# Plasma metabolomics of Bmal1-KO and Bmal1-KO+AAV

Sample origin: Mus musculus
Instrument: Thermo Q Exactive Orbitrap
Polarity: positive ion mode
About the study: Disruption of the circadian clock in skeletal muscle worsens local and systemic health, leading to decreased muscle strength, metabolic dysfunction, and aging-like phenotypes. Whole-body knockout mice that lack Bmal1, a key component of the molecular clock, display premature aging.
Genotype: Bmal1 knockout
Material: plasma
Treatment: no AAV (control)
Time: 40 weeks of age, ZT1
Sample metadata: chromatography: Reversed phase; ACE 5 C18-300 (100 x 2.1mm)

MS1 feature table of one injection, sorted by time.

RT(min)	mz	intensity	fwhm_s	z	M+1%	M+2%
2.50	262.013	2.4e5	3	-	-	-
2.50	191.040	2.2e5	4	1	14	12
2.50	122.036	2.0e5	5	-	-	-
2.50	221.982	1.9e5	4	-	-	-
2.50	233.059	1.8e5	3	-	-	-
2.50	203.971	1.3e5	4	-	-	-
2.50	207.017	1.2e5	5	-	-	-
2.50	244.997	1.1e5	4	-	-	-
2.54	79.018	9.8e5	9	-	-	-
2.54	88.024	8.0e5	6	-	-	-
2.54	99.531	4.5e5	8	-	-	-
2.54	86.060	1.4e5	7	-	-	-
2.54	97.008	1.4e5	9	-	-	-
2.54	176.972	3.2e5	6	-	-	-
2.54	146.117	1.8e5	3	-	-	-
2.54	126.055	1.7e5	4	-	-	-
2.55	129.066	2.7e5	4	1	6	-
2.55	147.076	2.0e5	4	-	-	-
2.55	169.058	1.1e5	5	-	-	-
2.56	83.022	2.0e5	12	-	-	-
2.56	171.992	1.2e5	8	-	-	-
2.56	148.018	1.1e5	7	-	-	-
2.57	187.071	4.5e5	4	1	12	-
2.57	157.083	1.7e5	9	-	-	-
2.57	105.004	1.5e5	8	-	-	-
2.57	162.967	1.4e5	8	-	-	-
2.57	125.002	1.4e5	8	-	-	-
2.57	130.017	1.1e5	8	-	-	-
2.57	151.035	1.0e5	7	-	-	-
2.58	160.133	9.4e5	5	-	-	-
2.58	203.139	2.3e5	3	-	-	-
2.58	144.956	1.6e5	9	-	-	-
2.59	70.013	1.7e5	5	-	-	-
2.59	299.194	1.8e5	1	-	-	-
2.60	75.031	1.4e5	1	-	-	-
2.60	148.039	1.3e5	2	-	-	-
2.60	164.146	5.6e5	2	-	-	-
2.60	182.115	3.0e5	3	-	-	-
2.61	95.153	4.3e5	3	-	-	-
2.61	140.151	3.6e5	3	-	-	-
2.61	89.060	2.0e5	146	-	-	-
2.61	143.162	1.9e5	3	-	-	-
2.61	220.181	1.3e5	12	-	-	-
2.61	75.031	2.8e5	1	-	-	-
2.61	73.029	1.9e5	5	-	-	-
2.62	329.142	1.2e5	1	-	-	-
2.63	176.065	6.2e5	6	-	-	-
2.63	87.094	3.5e5	5	-	-	-
2.63	285.178	3.1e5	4	-	-	-
2.63	113.024	2.1e5	86	-	-	-
2.63	160.104	3.4e5	5	-	-	-
2.63	263.195	3.1e5	4	-	-	-
2.63	137.118	8.0e5	5	-	-	-
2.64	391.283	2.7e5	317	-	-	-
2.64	73.065	2.5e5	16	-	-	-
2.64	432.236	2.1e5	3	-	-	-
2.64	170.057	2.4e5	5	-	-	-
2.64	216.054	1.6e5	5	-	-	-
2.65	159.138	1.8e5	282	-	-	-
2.65	329.141	1.2e5	2	-	-	-
2.65	75.031	2.2e5	1	-	-	-
2.65	90.110	1.6e5	4	-	-	-
2.65	119.085	1.2e5	5	-	-	-
2.65	83.061	2.7e5	9	-	-	-
2.65	140.126	1.5e5	2	-	-	-
2.65	139.003	1.1e5	2	-	-	-
2.66	123.117	1.7e5	193	-	-	-
2.66	137.132	1.3e5	122	-	-	-
2.66	133.145	1.2e5	2	-	-	-
2.67	371.100	3.5e5	302	-	-	-
2.67	81.521	1.1e5	3	-	-	-
2.67	135.109	1.1e5	2	-	-	-
2.68	191.054	2.2e5	4	-	-	-
2.68	84.081	5.1e5	53	-	-	-
2.68	86.076	1.8e5	2	-	-	-
2.68	143.034	1.1e5	4	-	-	-
2.68	135.080	1.1e5	52	-	-	-
2.69	156.042	6.9e5	14	-	-	-
2.69	257.146	4.1e5	10	-	-	-
2.69	213.036	1.8e5	4	-	-	-
2.69	173.043	1.5e5	3	-	-	-
2.70	132.060	5.3e5	2	-	-	-
2.74	174.112	1.1e5	5	-	-	-
2.77	166.072	4.9e5	4	1	5	-
2.78	190.016	2.5e5	4	1	7	-
2.78	204.122	1.5e5	6	-	-	-
2.79	110.060	2.3e5	4	-	-	-
2.82	102.970	1.7e5	54	-	-	-
2.85	83.022	2.2e5	17	-	-	-
2.87	276.143	1.8e5	5	1	15	-
2.88	144.102	1.1e5	8	-	-	-
2.89	181.026	2.8e5	4	1	7	-
2.90	203.007	6.4e5	4	1	6	-
2.90	226.083	5.4e5	4	1	8	-
2.91	162.967	1.5e5	51	-	-	-
2.92	200.972	1.8e5	190	-	-	-
2.93	128.019	8.8e5	205	-	-	-
2.93	165.099	1.2e5	5	-	-	-
2.94	143.118	8.4e5	6	1	8	-
2.94	126.091	3.1e5	6	1	8	-
2.95	88.076	1.2e5	47	-	-	-
3.00	180.539	1.4e5	3	-	-	-
3.01	229.087	1.1e5	7	-	-	-
3.01	163.545	1.1e5	5	-	-	-
3.02	264.050	5.3e5	4	2	19	-
3.02	511.127	4.8e5	4	1	22	4
3.02	283.032	4.7e5	4	1	11	-
3.02	343.992	2.3e5	5	-	-	-
3.02	489.145	1.8e5	4	1	26	-
3.02	329.028	1.7e5	6	1	14	-
3.02	114.032	1.7e5	4	-	-	-
3.02	542.057	1.4e5	4	1	54	-
3.02	508.119	1.6e5	3	2	46	-
3.02	386.084	2.1e5	4	2	34	-
3.02	533.109	1.8e5	4	-	-	-
3.03	345.000	2.2e5	5	-	-	-
3.03	172.035	1.4e5	5	2	15	-
3.03	224.100	1.3e5	5	-	-	-
3.03	210.018	1.1e5	5	-	-	-
3.03	313.050	1.1e5	5	1	24	-
3.03	256.060	1.0e5	4	2	39	-
3.04	97.029	3.0e5	49	-	-	-
3.04	280.090	2.9e5	3	1	11	-
3.05	258.108	1.4e5	4	-	-	-
3.06	126.066	1.0e5	4	-	-	-
3.11	162.058	6.4e5	5	-	-	-
3.13	288.155	1.4e5	5	1	16	-
3.15	130.017	1.3e5	190	-	-	-
3.17	276.143	2.9e5	5	1	13	-
3.17	202.118	2.0e5	7	-	-	-
3.18	191.102	1.2e5	5	-	-	-
3.18	140.034	3.6e5	4	-	-	-
3.19	127.039	3.0e5	6	1	7	-
3.19	185.042	2.7e5	5	1	7	8
3.19	163.060	1.2e5	12	-	-	-
3.20	145.049	2.2e5	11	1	9	-
3.20	129.066	2.6e5	4	-	-	-
3.25	158.154	4.8e5	9	-	-	-
3.28	240.108	3.4e5	5	1	10	-
3.31	83.022	2.3e5	28	-	-	-
3.40	129.052	1.2e5	30	-	-	-
3.40	139.002	2.1e5	5	-	-	-
3.40	157.013	1.5e5	5	-	-	-
3.43	99.531	5.9e5	49	-	-	-
3.43	153.052	1.7e5	8	-	-	-
3.47	238.093	1.0e5	5	-	-	-
3.48	167.070	1.1e5	5	-	-	-
3.49	148.039	1.2e5	11	-	-	-
3.49	84.960	2.8e5	65	-	-	-
3.50	257.146	2.9e5	2	1	8	-
3.50	127.050	1.4e5	4	-	-	-
3.50	156.042	7.5e5	28	1	7	8
3.51	344.133	2.1e5	5	1	19	-
3.52	171.149	4.0e5	9	1	11	-
3.52	128.951	4.4e5	217	-	-	-
3.52	106.992	1.7e5	185	-	-	-
3.52	144.956	1.7e5	77	-	-	-
3.53	130.966	7.4e5	284	-	-	-
3.53	139.039	1.3e5	215	-	-	-
3.54	129.064	2.1e5	5	-	-	-
3.54	226.056	1.1e5	4	-	-	-
3.55	210.083	5.3e5	5	-	-	-
3.55	385.135	3.0e5	4	-	-	-
3.55	120.052	2.5e5	5	-	-	-
3.55	226.044	2.4e5	5	-	-	-
3.55	173.127	1.4e5	5	-	-	-
3.55	70.013	2.4e5	6	-	-	-
3.55	109.065	1.5e5	15	-	-	-
3.55	125.069	1.3e5	5	-	-	-
3.55	187.097	2.5e5	4	-	-	-
3.55	118.065	1.7e5	4	-	-	-
3.56	363.154	5.7e5	4	1	21	-
3.56	201.123	3.4e5	5	-	-	-
3.56	77.039	2.0e5	5	-	-	-
3.56	224.128	1.1e5	7	-	-	-
3.56	205.066	9.5e5	4	-	-	-
3.56	107.049	9.0e5	28	-	-	-
3.56	91.054	4.6e5	10	-	-	-
3.56	189.104	4.5e5	5	-	-	-
3.56	196.057	2.7e5	4	-	-	-
3.56	266.033	1.7e5	6	-	-	-
3.56	222.035	1.3e5	4	-	-	-
3.56	121.065	5.0e5	9	-	-	-
3.56	145.954	1.2e5	83	-	-	-
3.57	185.983	1.1e5	162	-	-	-
3.57	110.009	4.7e5	86	1	13	-
3.57	120.057	1.2e5	5	-	-	-
3.58	169.122	1.4e5	217	-	-	-
3.58	114.971	1.1e5	192	-	-	-
3.59	143.959	2.8e5	186	-	-	-
3.59	223.105	1.7e5	5	-	-	-
3.59	139.963	1.4e5	184	-	-	-
3.59	223.063	1.3e5	188	-	-	-
3.59	171.138	1.2e5	217	-	-	-
3.59	129.055	1.5e5	3	-	-	-
3.59	127.075	1.3e5	218	-	-	-
3.59	160.107	1.2e5	6	-	-	-
3.59	163.940	1.1e5	186	-	-	-
3.61	121.101	1.1e5	216	-	-	-
3.61	129.052	1.4e5	22	-	-	-
3.64	257.146	2.5e5	5	1	12	-
3.65	163.965	1.1e5	188	-	-	-
3.67	161.969	2.6e5	191	-	-	-
3.69	160.096	7.5e5	5	1	6	-
3.69	295.078	1.6e5	5	1	15	-
3.70	198.052	1.1e5	5	-	-	-
3.75	131.070	1.4e5	7	-	-	-
3.82	113.024	1.2e5	166	-	-	-
3.84	282.119	6.5e5	6	1	12	-
3.96	204.134	2.7e5	6	-	-	-
4.03	83.022	2.3e5	70	-	-	-
4.03	169.047	1.1e5	9	-	-	-
4.04	129.054	2.7e5	5	1	8	-
4.07	144.065	4.4e5	6	1	7	-
4.12	176.972	4.4e5	214	-	-	-
4.16	204.134	4.5e5	6	-	-	-
4.24	201.159	1.6e5	8	1	11	-
4.35	141.052	1.8e5	6	-	-	-
4.37	262.037	1.2e5	6	1	13	-
4.39	126.066	1.8e5	5	-	-	-
4.39	102.055	1.2e5	7	-	-	-
4.56	76.040	8.2e5	6	1	3	-
4.56	128.071	2.5e5	7	1	7	-
4.56	190.045	1.3e5	7	-	-	-
4.56	246.005	1.0e5	6	-	-	-
4.57	257.146	2.1e5	8	1	11	-
4.58	151.096	1.5e5	6	-	-	-
4.58	173.078	5.1e5	7	-	-	-
4.58	196.154	1.5e5	6	-	-	-
4.75	113.035	5.6e5	6	1	5	-
4.75	251.063	4.3e5	6	1	9	-
4.75	144.065	3.1e5	6	1	8	-
4.75	166.047	1.4e5	6	-	-	-
4.79	167.031	1.0e5	13	-	-	-
4.80	226.104	6.0e5	11	-	-	-
4.80	429.220	2.0e5	6	1	21	-
4.80	343.183	1.5e5	9	-	-	-
4.80	107.951	1.0e5	186	-	-	-
4.83	85.029	2.3e5	30	-	-	-
4.87	186.980	1.2e5	207	-	-	-
4.93	129.020	1.1e5	139	-	-	-
4.94	105.003	2.0e5	128	1	14	17
4.94	186.956	3.4e5	243	-	-	-
4.95	116.966	1.1e5	161	-	-	-
4.95	148.977	6.3e5	216	-	-	-
4.95	139.982	3.2e5	218	-	-	-
4.95	84.960	3.2e5	129	-	-	-
4.95	143.997	3.0e5	205	-	-	-
4.95	97.029	2.5e5	159	-	-	-
4.95	125.002	1.7e5	132	-	-	-
4.95	97.008	1.7e5	128	-	-	-
4.96	102.970	2.1e5	130	-	-	-
4.96	89.060	1.4e5	152	-	-	-
4.98	153.955	1.1e5	126	-	-	-
4.98	87.044	4.8e5	161	1	5	-
4.98	154.086	2.3e5	7	-	-	-
4.99	115.039	4.1e5	7	1	7	-
5.00	155.031	2.1e5	6	-	-	-
5.06	193.068	2.2e5	7	2	19	-
5.07	156.042	6.4e5	19	-	-	-
5.24	141.052	1.4e5	6	-	-	-
5.27	175.047	4.6e5	7	-	-	-
5.30	135.945	2.3e5	186	-	-	-
5.58	191.021	3.0e5	13	-	-	-
5.59	154.050	1.8e5	10	1	7	-
5.63	141.052	1.1e5	6	-	-	-
5.71	112.051	1.1e5	6	-	-	-
5.71	201.073	2.5e5	6	1	9	-
5.73	161.080	1.8e5	6	-	-	-
5.73	159.028	3.0e5	7	1	7	-
5.74	259.078	2.3e5	7	1	10	-
5.80	84.081	5.3e5	199	-	-	-
5.84	184.060	5.4e5	4	1	10	-
5.86	148.018	1.6e5	162	-	-	-
5.90	122.019	1.3e5	165	-	-	-
5.93	248.148	4.2e5	3	1	11	-
5.94	101.060	5.8e5	14	-	-	-
5.96	102.034	4.5e5	1	-	-	-
5.99	168.065	2.1e5	3	1	9	-
6.00	224.127	2.9e5	9	-	-	-
6.01	190.107	2.2e5	4	1	9	-
6.02	182.985	4.8e5	258	-	-	-
6.02	120.024	4.5e5	129	-	-	-
6.03	269.087	1.5e5	3	1	12	-
6.03	255.097	1.1e5	3	-	-	-
6.03	247.128	5.6e5	3	-	-	-
6.03	291.069	2.1e5	3	-	-	-
6.04	102.091	1.2e5	7	-	-	-
6.04	169.133	1.1e5	5	1	12	-
6.08	174.123	7.6e5	3	1	8	-
6.11	100.076	1.8e5	6	-	-	-
6.12	248.149	4.4e5	2	1	13	-
6.13	94.045	2.8e5	11	-	-	-
6.15	127.050	1.4e5	3	-	-	-
6.18	153.040	2.6e5	2	-	-	-
6.18	183.112	2.4e5	3	1	11	-
6.18	223.105	1.2e5	3	-	-	-
6.21	330.059	2.6e5	2	1	10	-
6.21	245.099	1.2e5	3	-	-	-
6.21	200.035	3.8e5	3	-	-	-
6.22	241.154	5.1e5	4	1	13	-
6.22	157.083	1.8e5	6	-	-	-
6.22	172.096	1.4e5	3	-	-	-
6.24	115.039	2.7e5	7	1	6	-
6.27	88.076	2.7e5	28	-	-	-
6.27	171.112	1.2e5	5	-	-	-
6.28	199.987	2.0e5	21	-	-	-
6.28	83.061	7.2e5	19	1	8	-
6.28	218.174	1.3e5	2	-	-	-
6.28	279.100	8.8e5	3	1	11	4
6.29	91.028	1.1e5	27	-	-	-
6.29	81.521	3.4e5	2	-	-	-
6.29	110.020	2.4e5	6	-	-	-
6.29	162.998	1.8e5	28	-	-	-
6.29	235.169	1.5e5	220	-	-	-
6.30	144.065	1.6e5	33	-	-	-
6.30	79.054	4.1e5	1	-	-	-
6.30	161.598	1.9e5	2	-	-	-
6.30	70.013	3.1e5	6	-	-	-
6.30	108.053	1.4e5	3	-	-	-
6.31	331.164	2.6e5	3	-	-	-
6.31	534.188	1.4e5	2	-	-	-
6.31	194.088	8.9e5	3	-	-	-
6.31	100.510	1.9e5	1	-	-	-
6.31	155.080	5.2e5	3	-	-	-
6.31	79.054	4.1e5	2	-	-	-
6.31	297.144	1.8e5	1	-	-	-
6.31	173.102	1.6e5	3	-	-	-
6.31	78.046	1.3e5	2	-	-	-
6.32	91.054	8.2e5	4	-	-	-
6.32	125.097	4.7e5	4	-	-	-
6.32	397.110	2.7e5	2	-	-	-
6.32	190.085	2.5e5	3	-	-	-
6.32	119.073	1.9e5	2	-	-	-
6.32	159.065	1.9e5	9	-	-	-
6.32	322.187	1.8e5	1	-	-	-
6.32	111.020	1.8e5	9	-	-	-
6.32	137.069	1.6e5	2	-	-	-
6.32	121.078	6.2e5	3	-	-	-
6.32	109.074	3.6e5	3	-	-	-
6.32	77.039	9.0e5	3	-	-	-
6.32	118.065	4.1e5	3	-	-	-
6.32	148.076	3.4e5	3	-	-	-
6.32	104.062	3.4e5	3	-	-	-
6.32	250.038	2.8e5	4	-	-	-
6.32	584.169	2.7e5	2	-	-	-
6.32	74.024	2.2e5	1	-	-	-
6.32	174.148	3.4e5	3	-	-	-
6.33	238.107	2.6e5	3	-	-	-
6.33	174.109	2.0e5	3	-	-	-
6.33	78.046	1.5e5	2	-	-	-
6.34	154.967	1.3e5	57	-	-	-
6.34	230.157	1.2e5	5	-	-	-
6.34	132.003	1.1e5	1	-	-	-
6.34	82.538	9.0e5	119	-	-	-
6.35	257.146	3.5e5	4	-	-	-
6.35	246.132	1.0e5	1	-	-	-
6.35	130.008	3.9e5	281	-	-	-
6.35	309.047	2.3e5	2	-	-	-
6.35	162.998	1.7e5	73	-	-	-
6.35	293.073	8.3e5	2	1	14	-
6.35	158.003	6.4e5	134	-	-	-
6.35	271.091	4.6e5	2	1	12	-
6.35	156.966	1.7e5	14	-	-	-
6.36	79.018	6.8e5	37	-	-	-
6.36	113.964	3.2e5	109	-	-	-
6.36	156.138	2.3e5	4	-	-	-
6.36	102.013	1.3e5	12	-	-	-
6.37	83.536	1.7e5	87	-	-	-
6.37	171.112	2.9e5	2	-	-	-
6.37	166.030	2.1e5	1	-	-	-
6.38	325.088	4.6e5	3	1	16	-
6.38	141.054	3.5e5	3	1	7	-
6.38	341.062	1.3e5	3	-	-	-
6.38	188.091	1.1e5	3	-	-	-
6.39	108.081	3.0e5	5	1	9	-
6.40	120.513	1.8e5	2	-	-	-
6.40	143.034	5.1e5	3	1	6	-
6.40	184.060	3.8e5	3	-	-	-
6.40	169.097	2.6e5	3	-	-	-
6.41	342.117	1.3e5	3	1	14	-
6.42	328.138	6.9e5	4	1	17	3
6.42	212.091	1.9e5	3	1	11	-
6.42	310.127	1.2e5	4	1	16	-
6.43	187.144	1.1e5	3	-	-	-
6.47	222.079	1.8e5	3	1	9	-
6.48	113.035	1.4e5	3	-	-	-
6.52	146.117	2.6e5	3	1	8	-
6.52	148.018	1.3e5	75	-	-	-
6.52	143.997	1.6e5	86	-	-	-
6.55	192.065	4.1e5	3	1	11	-
6.55	88.024	5.0e5	76	-	-	-
6.56	388.168	2.4e5	3	1	19	-
6.56	271.089	7.7e5	3	1	10	-
6.56	123.080	3.2e5	12	-	-	-
6.56	287.063	2.7e5	2	1	11	7
6.56	159.076	2.1e5	2	-	-	-
6.56	249.107	1.9e5	2	1	9	-
6.57	215.138	1.5e5	5	-	-	-
6.58	160.096	2.0e5	3	-	-	-
